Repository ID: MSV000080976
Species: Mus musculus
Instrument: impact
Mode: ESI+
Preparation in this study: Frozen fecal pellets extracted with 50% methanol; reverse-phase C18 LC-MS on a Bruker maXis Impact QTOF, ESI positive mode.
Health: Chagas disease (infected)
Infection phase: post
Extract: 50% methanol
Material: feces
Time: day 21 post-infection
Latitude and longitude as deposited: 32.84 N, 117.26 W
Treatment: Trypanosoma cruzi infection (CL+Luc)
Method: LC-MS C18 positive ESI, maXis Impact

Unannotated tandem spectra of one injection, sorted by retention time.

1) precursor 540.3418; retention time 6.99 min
# m/z	Rel. Int. %
540.3414	100
504.3300	7
504.8340	4
361.1894	2
131.0751	2
505.3267	1
511.3423	1
201.1033	1
477.2675	1
117.0968	1
259.1370	1
313.1999	1
419.2319	1
133.0901	1

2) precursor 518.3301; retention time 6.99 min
# m/z	Rel. Int. %
518.3284	100
482.3154	5
482.8181	5
491.3093	4
492.3082	3
515.3625	2
131.0745	2
515.3343	2
489.8279	2
489.3267	2
375.2046	2
117.0952	2
230.1202	2
473.3018	2

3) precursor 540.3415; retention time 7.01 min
# m/z	Rel. Int. %
540.3400	100
504.3311	6
504.8399	3
175.1369	3
511.3369	2
511.8368	2
477.2711	2
505.3333	1
419.2300	1
131.0765	1
117.0963	1
103.0432	1
132.1063	1
201.1004	1

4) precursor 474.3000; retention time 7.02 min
# m/z	Rel. Int. %
474.3003	100
438.2895	27
438.7966	20
439.2969	10
159.1223	7
165.0963	7
431.2453	5
259.1420	5
451.2670	4
223.1339	4
147.1212	4
194.1123	4
246.0303	4
433.2578	4

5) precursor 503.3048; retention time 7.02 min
# m/z	Rel. Int. %
451.2751	100
503.3056	89
433.2638	59
452.2789	25
467.2932	25
415.2553	22
467.7950	12
434.2705	11
500.3770	8
131.0747	7
453.2811	7
501.3670	6
397.2435	5
501.3226	5

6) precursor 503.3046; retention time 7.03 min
# m/z	Rel. Int. %
451.2765	100
503.3048	78
433.2655	53
467.2951	25
415.2550	23
452.2791	18
434.2680	15
467.7936	13
501.3657	8
131.0750	7
397.2504	6
500.3753	5
453.2842	5
468.2976	5

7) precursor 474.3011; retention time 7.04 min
# m/z	Rel. Int. %
474.3015	100
438.2913	57
438.7922	25
439.2940	10
451.2806	9
201.1017	8
107.0901	6
181.0821	6
165.0948	6
151.0795	6
433.2714	5
161.1397	5
307.1601	5
105.0767	5

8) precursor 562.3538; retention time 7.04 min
# m/z	Rel. Int. %
562.3557	100
526.3434	6
559.3300	5
526.8451	5
513.3266	4
131.0739	3
103.0433	3
347.1738	3
527.3430	2
560.3211	2
117.0957	2
405.2121	2
533.3399	2
201.1038	2

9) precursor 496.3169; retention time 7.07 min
# m/z	Rel. Int. %
496.3149	100
155.0136	18
449.2581	8
124.0432	8
116.0743	7
451.2734	6
98.9872	5
184.0754	5
460.3065	4
117.0597	4
95.0918	4
131.0735	4
447.2552	4
457.3185	4

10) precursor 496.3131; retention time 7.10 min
# m/z	Rel. Int. %
496.3151	100
449.2614	11
155.0137	10
433.2661	5
116.0757	4
86.1035	4
184.0763	3
467.3086	3
493.3027	3
451.2748	3
467.8107	3
59.0598	3
131.0762	3

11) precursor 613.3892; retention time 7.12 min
# m/z	Rel. Int. %
613.3876	100
577.3762	22
577.8770	15
131.0743	14
578.3774	6
103.0791	3
578.8740	3
610.3577	3
259.1422	2
230.1186	2
175.1337	1
609.3960	1
117.0944	1
611.3633	1

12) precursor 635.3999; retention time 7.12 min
# m/z	Rel. Int. %
635.4010	100
599.3907	22
357.2353	20
599.8920	17
131.0745	11
339.2231	9
375.2465	8
600.3983	5
103.0817	3
353.2039	3
259.1416	2
355.2136	2
358.2375	2
132.0783	2

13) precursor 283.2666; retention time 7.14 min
# m/z	Rel. Int. %
135.1212	100
121.1055	98
107.0892	83
95.0898	80
83.0902	73
93.0740	72
149.1362	71
97.0693	68
97.1052	58
81.0745	51
163.1517	49
109.1046	48
69.0748	45
139.1162	35

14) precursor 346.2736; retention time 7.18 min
# m/z	Rel. Int. %
346.2741	100
93.0751	3

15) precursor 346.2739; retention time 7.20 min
# m/z	Rel. Int. %
346.2739	100
179.1467	8

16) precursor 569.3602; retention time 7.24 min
# m/z	Rel. Int. %
569.3608	100
533.3508	3
540.3589	3
117.0951	2
175.1381	2
540.8606	2
103.0428	2
533.8528	2
419.2291	2
142.9419	1
361.1827	1
131.0730	1
165.0951	1
477.2680	1

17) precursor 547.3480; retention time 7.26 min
# m/z	Rel. Int. %
547.3467	100
518.3483	3
518.8492	3
117.0969	2
523.3265	2
99.0847	2
511.3400	2
545.3588	1
175.1345	1
317.1588	1
433.2419	1
236.0774	1
103.0439	1
505.3232	1

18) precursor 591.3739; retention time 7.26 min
# m/z	Rel. Int. %
591.3729	100
555.3603	5
117.0948	3
131.0731	3
555.8659	3
562.3755	2
99.0862	2
347.1680	1
589.3690	1
521.2924	1
563.3701	1
357.2385	1
103.0443	1
289.1261	1

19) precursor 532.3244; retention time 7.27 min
# m/z	Rel. Int. %
532.3256	100
496.3138	41
496.8135	21
497.3193	9
131.0755	7
505.3154	4
467.3047	3
503.8206	3
503.3202	3
529.3181	3
142.9428	3
103.0434	2
103.0798	2
389.2165	2

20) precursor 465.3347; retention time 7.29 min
# m/z	Rel. Int. %
465.3350	100
151.0802	12
149.1007	7
463.3079	7
165.0943	7
317.2475	7
191.1054	6
109.1061	5
175.1167	5
201.0964	5
159.1237	4

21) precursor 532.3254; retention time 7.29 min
# m/z	Rel. Int. %
532.3242	100
496.3155	30
496.8141	23
131.0751	7
497.3209	6
467.3111	4
483.2830	4
103.0427	4
142.9417	3
530.3552	3
505.3142	3
103.0788	3
503.3197	3
339.2302	3

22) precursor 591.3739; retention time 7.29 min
# m/z	Rel. Int. %
591.3732	100
555.3690	5
555.8681	4
562.3671	3
131.0735	3
117.0948	2
563.3849	2
175.1385	2
313.2054	2
103.0410	2
589.3595	2
233.1770	2
299.1402	2
556.3706	1

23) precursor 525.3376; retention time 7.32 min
# m/z	Rel. Int. %
525.3354	100
184.0768	39
104.1128	8
496.3352	5
331.1822	3
496.8344	3
341.3071	2
185.0800	2
125.0018	2
505.3130	2
455.3333	2
131.0764	2
86.1017	2
103.0794	2

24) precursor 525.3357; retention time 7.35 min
# m/z	Rel. Int. %
525.3345	100
184.0769	43
104.1118	4
496.3327	4
125.0035	4
496.8288	3
447.2631	3
497.3382	2
506.3578	2
87.0487	2
117.0947	2

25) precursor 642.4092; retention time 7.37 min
# m/z	Rel. Int. %
642.4072	100
606.3985	16
131.0735	11
357.2317	11
606.9011	9
343.2254	8
346.2708	8
339.2223	7
375.2411	7
321.2418	6
469.3706	6
607.3997	5
639.4844	4
345.2423	3

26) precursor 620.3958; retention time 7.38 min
# m/z	Rel. Int. %
620.3937	100
584.3825	15
584.8849	12
131.0735	10
321.2421	8
585.3842	5
103.0812	4
322.2482	2
132.0760	2
585.8895	2
117.0953	1
371.2097	1
353.1990	1
616.8650	1

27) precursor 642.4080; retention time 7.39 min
# m/z	Rel. Int. %
642.4084	100
606.3980	8
131.0737	7
606.9022	7
343.2235	5
357.2322	4
339.2201	3
346.2727	3
103.0801	3
607.4028	3
321.2410	2
613.4050	2
345.2389	2
469.3674	2

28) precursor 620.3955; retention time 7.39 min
# m/z	Rel. Int. %
620.3945	100
584.3812	12
584.8825	8
131.0740	6
321.2417	4
585.3857	3
175.1370	2
117.0958	2
591.3884	2
353.2102	1
323.2545	1
617.3951	1
132.0794	1
322.2445	1

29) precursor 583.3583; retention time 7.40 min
# m/z	Rel. Int. %
583.3588	100
279.2347	26
547.3472	25
547.8514	18
131.0743	14
548.3502	9
261.2229	6
297.2439	6
103.0802	4
179.1452	3
135.1210	3
109.1034	3
280.2353	3
161.1351	3

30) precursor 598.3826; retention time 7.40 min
# m/z	Rel. Int. %
598.3817	100
562.3697	10
562.8707	7
131.0750	6
117.0954	3
563.3731	3
299.2596	2
569.3862	2
361.1832	2
595.3524	2
569.8810	1
115.0813	1
97.1069	1
253.2580	1

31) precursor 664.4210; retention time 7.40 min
# m/z	Rel. Int. %
664.4206	100
628.4049	4
628.9095	4
175.1358	4
117.0954	4
131.0733	3
635.4158	2
629.4234	2
346.2747	2
313.2007	2
103.0816	2
103.0423	2
661.4705	2
345.2378	2

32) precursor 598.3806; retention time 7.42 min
# m/z	Rel. Int. %
598.3810	100
562.3729	4
131.0743	3
117.0951	3
569.3755	2
175.1376	2
563.3752	2
562.8770	2
233.1772	1
361.1819	1
569.8832	1
313.2050	1
595.3559	1
419.2270	1

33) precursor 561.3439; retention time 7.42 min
# m/z	Rel. Int. %
561.3450	100
525.3351	29
525.8347	18
131.0737	11
526.3395	7
496.3298	3
532.3425	2
389.2148	2
117.0586	2
532.8482	2
559.3790	2
230.1191	1
103.0801	1
175.1369	1

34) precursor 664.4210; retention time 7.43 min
# m/z	Rel. Int. %
664.4216	100
628.4062	6
117.0948	4
628.9069	3
662.3939	3
131.0735	3
175.1379	3
435.2250	2
635.4075	2
661.4525	2
186.1286	2
233.1796	1
631.8863	1
629.3995	1

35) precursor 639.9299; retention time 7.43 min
# m/z	Rel. Int. %
636.4138	100
117.0949	96
606.8887	89
175.1358	87
606.4011	86
613.4073	86
131.0741	54
355.2232	53
636.9266	53
103.0436	51
638.3765	51
507.2861	47
391.1961	46
165.0988	45

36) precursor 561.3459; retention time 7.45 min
# m/z	Rel. Int. %
561.3439	100
525.3339	33
525.8367	19
131.0747	11
526.3355	8
526.8410	3
532.3433	3
496.3417	3
558.3500	2
532.8474	2
533.3495	2
327.1808	2
558.8355	1
389.2159	1

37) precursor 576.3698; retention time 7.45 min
# m/z	Rel. Int. %
576.3691	100
117.0934	2
175.1395	2
433.2432	2
540.3547	2
573.3446	2
491.2850	2
99.0859	1
540.8488	1
131.0745	1
375.2028	1
547.3657	1
547.8560	1
157.1227	1

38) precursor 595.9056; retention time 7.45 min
# m/z	Rel. Int. %
175.1368	100
569.8862	96
103.0420	89
117.0934	88
569.3826	83
419.2255	68
594.3474	61
361.1885	51
593.3505	45
562.3653	44
131.0742	44
389.2536	40
535.2997	37
233.1788	37

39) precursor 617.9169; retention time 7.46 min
# m/z	Rel. Int. %
591.3976	100
584.3843	90
175.1364	86
117.0962	81
584.8870	73
591.8975	59
131.0736	54
463.2580	52
389.2567	50
313.1995	49
347.1703	49
233.1759	49
579.3423	44
163.0994	42

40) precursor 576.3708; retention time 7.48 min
# m/z	Rel. Int. %
576.3687	100
547.3658	2
540.3547	2
117.0943	2
375.1993	2
175.1363	2
433.2465	2
549.3207	1
233.1772	1
276.0665	1
389.2540	1
87.0489	1
161.0853	1
137.1112	1

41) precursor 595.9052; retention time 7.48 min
# m/z	Rel. Int. %
117.0955	100
569.3788	65
419.2255	56
477.2702	49
593.3490	48
361.1848	46
562.3730	44
592.3926	42
175.1376	40
389.2500	38
313.1985	33
569.8813	32
103.0433	32
99.0831	32

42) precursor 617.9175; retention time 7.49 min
# m/z	Rel. Int. %
117.0947	100
131.0740	91
103.0431	75
584.3901	74
175.1365	70
591.3889	61
616.3409	55
99.0840	53
584.8880	46
463.2552	44
313.1965	41
591.9059	40
557.7014	39
133.0902	34

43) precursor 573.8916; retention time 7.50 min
# m/z	Rel. Int. %
547.3666	100
175.1372	85
572.3364	74
540.3526	57
103.0434	56
117.0949	53
375.2030	52
547.8647	51
491.2800	47
549.3331	35
157.1069	34
317.1596	33
433.2375	30
161.0875	27

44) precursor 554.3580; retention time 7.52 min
# m/z	Rel. Int. %
554.3564	100
525.8563	4
175.1381	4
131.0750	3
117.0953	3
525.3538	2
551.3358	2
99.0831	2
389.2198	2
526.3557	2
518.3480	1
331.1841	1
133.0903	1
533.3273	1

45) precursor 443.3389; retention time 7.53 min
# m/z	Rel. Int. %
443.3380	100
165.0965	14
163.1517	11
203.1796	9
147.1229	7
161.1371	7
175.1496	7
133.1054	6
135.1190	5
119.0914	4
201.1665	4
215.1852	4
217.2022	4
191.1085	4

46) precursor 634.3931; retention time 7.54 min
# m/z	Rel. Int. %
634.3946	100
131.0742	21
598.3837	19
598.8870	13
599.3848	7
631.3897	6
631.8931	4
117.0968	3
103.0797	3
632.4111	2
175.1383	2
569.3766	2
632.3694	2
308.1534	1

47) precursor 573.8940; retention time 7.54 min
# m/z	Rel. Int. %
133.0890	100
572.3367	79
491.2851	61
547.3596	58
99.0843	56
117.0951	53
460.8069	52
547.8655	52
177.1134	51
571.3361	50
89.0650	48
513.3403	47
103.0419	47
503.3355	42

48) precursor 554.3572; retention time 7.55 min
# m/z	Rel. Int. %
554.3570	100
525.3555	5
525.8519	3
117.0964	2
389.2200	2
117.0601	2
175.1366	2
99.0850	2
131.0747	2
331.1732	1
447.2623	1
313.2016	1
313.2799	1
255.1596	1

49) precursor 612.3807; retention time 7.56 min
# m/z	Rel. Int. %
612.3822	100
576.3708	23
576.8707	15
131.0734	13
577.3715	7
103.0795	4
132.0776	4
609.3831	3
577.8842	3
175.1375	2
89.0650	2
583.8807	2
327.1889	2
463.2556	2

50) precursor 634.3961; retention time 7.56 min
# m/z	Rel. Int. %
634.3934	100
598.3890	17
598.8829	16
131.0722	11
599.3849	7
631.3926	6
632.3900	3
103.0801	3
403.2306	3
132.0769	3
103.0452	2
173.1386	2
572.7096	2
631.8800	2

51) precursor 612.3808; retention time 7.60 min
# m/z	Rel. Int. %
612.3789	100
131.0740	18
576.3703	17
576.8723	14
577.3742	5
142.9409	3
609.8299	3
117.0941	3
610.3672	2
89.0672	2
99.0863	2
133.0925	2
103.0426	2

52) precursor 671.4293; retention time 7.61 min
# m/z	Rel. Int. %
671.4285	100
117.0975	5
348.2897	4
131.0741	4
175.1371	2
635.4167	2
635.9250	2
333.1544	2
642.4385	2
233.1790	2
103.0414	1
108.0899	1
99.0850	1
313.1980	1

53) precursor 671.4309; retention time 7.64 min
# m/z	Rel. Int. %
671.4288	100
348.2882	5
117.0945	4
175.1362	3
131.0741	2
313.2009	2
642.4272	2
391.1899	2
635.4142	1
642.9211	1
186.1289	1
103.0411	1
565.3213	1
507.2745	1

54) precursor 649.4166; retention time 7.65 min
# m/z	Rel. Int. %
649.4150	100
117.0952	5
233.1775	2
175.1370	2
103.0439	2
405.2115	2
347.1718	2
313.2029	2
613.3987	2
87.0478	1
157.1064	1
613.9116	1
186.1290	1
131.0736	1

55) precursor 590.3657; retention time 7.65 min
# m/z	Rel. Int. %
590.3652	100
554.3560	26
554.8575	16
131.0744	12
555.3602	6
561.3663	4
525.8425	3
389.2171	3
117.0960	2
175.1361	2
525.3454	2
555.8566	2
587.8704	1
526.3478	1

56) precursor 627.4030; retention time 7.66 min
# m/z	Rel. Int. %
627.4025	100
175.1375	3
598.4002	3
117.0945	2
419.2259	2
598.9081	1
477.2641	1
157.1083	1
593.3518	1
361.1783	1
131.0735	1
103.0430	1
313.2003	1
389.2516	1

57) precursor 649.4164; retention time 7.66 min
# m/z	Rel. Int. %
649.4151	100
117.0938	5
620.4136	3
175.1364	2
637.3779	2
186.1265	2
347.1703	2
463.2613	2
131.0761	1
620.9163	1
389.2523	1
405.2102	1
579.3351	1
647.4215	1

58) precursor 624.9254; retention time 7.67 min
# m/z	Rel. Int. %
117.0955	100
175.1361	84
622.0314	80
621.4204	54
419.2289	45
361.1870	44
477.2729	43
99.0858	36
598.4047	36
591.3990	28
108.0876	27
535.3155	27
131.0744	25
621.9127	25

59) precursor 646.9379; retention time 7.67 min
# m/z	Rel. Int. %
117.0951	100
620.4155	86
175.1367	81
643.4295	77
643.9401	48
115.0806	43
620.9272	40
579.3312	35
103.0425	34
405.2164	32
471.3821	32
637.3659	31
131.0720	29
613.3764	28

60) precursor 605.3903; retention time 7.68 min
# m/z	Rel. Int. %
605.3890	100
117.0947	4
165.0960	4
576.3835	3
175.1363	2
433.2413	2
103.0451	2
375.1989	1
389.2524	1
569.3713	1
265.0471	1
317.1577	1
603.4294	1
491.2795	1

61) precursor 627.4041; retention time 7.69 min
# m/z	Rel. Int. %
627.4030	100
175.1368	3
419.2277	3
598.3922	2
103.0438	2
535.3110	2
598.8980	2
117.0955	2
131.0761	2
303.1416	1
389.2498	1
593.3466	1
99.0832	1
87.0496	1

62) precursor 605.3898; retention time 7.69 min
# m/z	Rel. Int. %
605.3896	100
117.0937	3
165.0931	3
175.1362	3
576.3862	2
433.2506	2
549.3120	2
491.2787	2
375.2012	2
576.8831	1
602.3775	1
161.0856	1
233.1804	1
603.4272	1

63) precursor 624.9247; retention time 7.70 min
# m/z	Rel. Int. %
622.0297	100
175.1355	58
117.0945	52
623.3730	36
103.0421	36
233.1791	33
598.4023	33
419.2307	33
621.4174	27
593.3503	27
361.1820	22
389.2507	21
591.3820	21
303.1418	21

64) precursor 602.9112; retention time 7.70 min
# m/z	Rel. Int. %
175.1361	100
576.3833	84
576.8960	75
601.3639	72
103.0425	65
433.2412	56
491.2791	50
131.0726	50
117.0935	49
375.2052	48
165.0941	48
161.0828	40
549.3354	38
547.3544	37

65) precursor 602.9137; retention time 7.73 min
# m/z	Rel. Int. %
576.3855	100
175.1351	72
117.0945	70
433.2383	64
576.8870	64
601.3682	58
491.2822	51
233.1775	51
599.4119	41
131.0742	39
375.1907	38
331.2143	34
527.3091	34
599.3477	34

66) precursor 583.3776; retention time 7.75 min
# m/z	Rel. Int. %
583.3771	100
554.3740	4
131.0751	3
175.1389	3
233.1790	2
117.0589	2
447.2587	2
117.0937	2
554.8716	2
99.0851	2
389.2581	2
563.3411	2
145.0919	2
429.2882	1

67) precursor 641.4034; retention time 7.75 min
# m/z	Rel. Int. %
641.4039	100
605.3866	20
131.0733	18
605.8952	16
638.3937	11
606.3934	8
638.8830	4
117.0912	3
375.1994	3
103.0803	3
576.3835	3
606.8888	3
115.0787	3
132.0762	2

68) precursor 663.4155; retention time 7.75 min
# m/z	Rel. Int. %
663.4141	100
627.4049	22
131.0739	20
627.9075	13
660.9072	7
660.4164	6
628.4057	6
117.0957	5
157.1242	4
661.4153	4
661.4603	3
95.0898	3
189.1161	2
598.3950	2

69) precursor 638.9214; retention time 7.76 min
# m/z	Rel. Int. %
605.3908	100
131.0743	59
605.8931	57
635.3949	19
103.0797	17
606.3898	15
599.3944	14
636.4124	14
115.0803	10
635.8911	10
132.0760	9
99.0843	8
313.2050	8
175.1368	7

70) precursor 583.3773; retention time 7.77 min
# m/z	Rel. Int. %
583.3767	100
554.3758	5
117.0937	4
554.8778	3
339.2917	2
505.2994	2
447.2626	2
389.2208	2
545.3679	1
563.3648	1
175.1389	1
555.3860	1
331.1776	1
145.0901	1

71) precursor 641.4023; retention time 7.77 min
# m/z	Rel. Int. %
641.4006	100
605.3932	29
131.0732	24
605.8920	14
606.3958	8
638.3991	7
638.8987	6
117.0940	4
639.3961	3
103.0791	3
175.1363	3
247.1634	3
579.3336	3
189.1176	2

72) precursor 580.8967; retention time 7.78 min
# m/z	Rel. Int. %
554.3729	100
579.3434	69
554.8782	63
117.0938	60
563.3387	59
145.0899	53
175.1375	45
545.3651	42
131.0755	41
577.3727	36
186.1250	36
555.3708	36
339.2921	35
331.1764	33

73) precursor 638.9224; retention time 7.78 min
# m/z	Rel. Int. %
605.3881	100
131.0733	58
605.8896	50
635.4103	32
606.3980	20
635.9005	17
636.3965	14
521.2907	13
433.2416	12
157.1073	11
142.9422	11
463.2570	11
117.0976	11
103.0800	10

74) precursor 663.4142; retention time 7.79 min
# m/z	Rel. Int. %
663.4105	100
131.0750	17
627.4046	14
627.9081	9
660.9143	8
628.4062	8
175.1375	5
628.8955	3
660.3800	3
601.7225	3
117.0942	3
598.3903	3
660.4166	3

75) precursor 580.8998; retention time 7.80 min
# m/z	Rel. Int. %
554.3738	100
117.0961	65
331.1756	53
389.2144	51
233.1783	48
579.3412	42
554.8718	41
371.2290	41
505.2949	33
255.1624	29
447.2809	29
115.0807	27
175.1371	27
117.0600	24

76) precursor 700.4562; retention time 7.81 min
# m/z	Rel. Int. %
700.4523	100
117.0946	6
131.0743	5
175.1371	5
186.1274	2
696.9302	2
671.4507	2
157.1290	2
233.1798	2
671.9571	2
118.0981	2
664.4135	2
640.7524	2
389.2493	2

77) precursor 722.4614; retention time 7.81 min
# m/z	Rel. Int. %
722.4650	100
117.0943	7
175.1376	4
435.2293	2
609.3468	2
131.0755	2
667.3902	2
118.0955	2
87.0486	2
103.0413	2
255.1587	2
313.2027	1
99.0858	1
693.4564	1

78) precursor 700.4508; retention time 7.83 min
# m/z	Rel. Int. %
700.4514	100
117.0953	4
233.1778	3
131.0721	3
449.2350	2
681.4099	2
175.1362	2
87.0495	2
333.1565	2
186.1273	1
133.0896	1
565.3201	1
157.1113	1
389.2522	1

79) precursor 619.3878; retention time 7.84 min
# m/z	Rel. Int. %
619.3882	100
583.3790	29
583.8781	18
131.0748	14
584.3787	9
389.2266	3
616.3907	3
590.3903	3
189.1159	2
554.8851	2
103.0797	2
345.1928	2
539.9988	2
590.8738	2

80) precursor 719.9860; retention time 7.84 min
# m/z	Rel. Int. %
716.4774	100
117.0944	94
233.1750	67
716.9732	58
175.1361	50
131.0743	42
377.1843	42
667.3853	37
306.2848	33
435.2293	30
157.1100	29
186.1211	29
609.3517	28
493.2702	28

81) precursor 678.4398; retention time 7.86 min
# m/z	Rel. Int. %
678.4373	100
117.0958	5
175.1357	4
103.0431	3
463.2526	2
157.1243	2
649.4348	2
233.1753	2
405.2151	2
157.1097	2
313.2019	2
347.1709	1
649.9359	1
108.0883	1

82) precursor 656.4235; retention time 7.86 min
# m/z	Rel. Int. %
656.4234	100
117.0951	6
175.1365	3
627.4195	3
419.2286	3
233.1767	2
131.0754	2
103.0410	2
361.1849	2
593.3535	2
535.3157	2
653.3841	2
389.2559	2
477.2650	2

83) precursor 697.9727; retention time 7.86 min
# m/z	Rel. Int. %
694.4714	100
175.1357	93
117.0952	80
694.9553	54
449.2347	50
681.4057	45
233.1772	43
103.0432	41
157.1074	40
157.1239	38
671.4455	37
389.2568	33
623.3558	33
333.1525	32

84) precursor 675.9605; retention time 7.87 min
# m/z	Rel. Int. %
117.0951	100
175.1379	77
233.1791	76
103.0430	65
186.1277	64
87.0479	57
463.2520	53
347.1684	50
115.0800	45
291.2187	42
313.2026	42
649.4336	40
163.0997	38
672.4338	38

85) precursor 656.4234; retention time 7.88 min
# m/z	Rel. Int. %
656.4240	100
117.0948	5
175.1382	5
313.1971	2
593.3527	2
627.4185	2
419.2238	2
115.0788	2
627.9280	1
205.1091	1
620.4177	1
361.1834	1
535.3137	1
233.1759	1

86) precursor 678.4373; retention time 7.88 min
# m/z	Rel. Int. %
678.4386	100
117.0955	5
175.1357	3
649.4350	3
233.1770	2
103.0425	2
649.9385	2
313.1999	2
99.0831	2
347.1701	2
389.2550	1
521.2942	1
447.2860	1
331.2138	1

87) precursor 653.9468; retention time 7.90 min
# m/z	Rel. Int. %
117.0957	100
175.1353	55
627.9265	42
233.1785	39
419.2248	32
651.4097	32
650.4340	30
593.3510	30
627.4288	27
535.3078	24
115.0819	23
205.1102	23
361.1859	22
157.1100	21

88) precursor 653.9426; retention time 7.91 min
# m/z	Rel. Int. %
117.0955	100
175.1371	99
419.2265	61
651.3960	58
650.4311	54
593.3513	52
233.1792	50
361.1895	41
115.0822	39
157.1084	39
535.3057	38
313.1956	35
205.1139	34
650.9490	32

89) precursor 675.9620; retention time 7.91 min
# m/z	Rel. Int. %
672.4496	100
117.0925	51
175.1353	43
233.1804	32
347.1700	27
672.9544	26
108.0908	26
103.0427	23
521.2955	23
389.2514	22
674.4102	21
157.1063	20
447.3018	20
115.0789	20

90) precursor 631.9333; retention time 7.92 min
# m/z	Rel. Int. %
117.0943	100
605.4133	72
99.0846	64
605.9169	61
175.1362	58
491.2823	52
433.2440	51
103.0429	51
628.4128	48
389.2599	37
549.3313	36
375.1932	33
233.1751	30
630.3829	29

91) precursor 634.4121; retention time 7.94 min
# m/z	Rel. Int. %
634.4092	100
433.2411	3
375.1974	2
117.0937	2
605.4035	2
103.0435	2
491.2898	2
605.9022	2
631.4041	2
631.4520	2
175.1379	2
549.3244	1
115.0815	1
389.2562	1
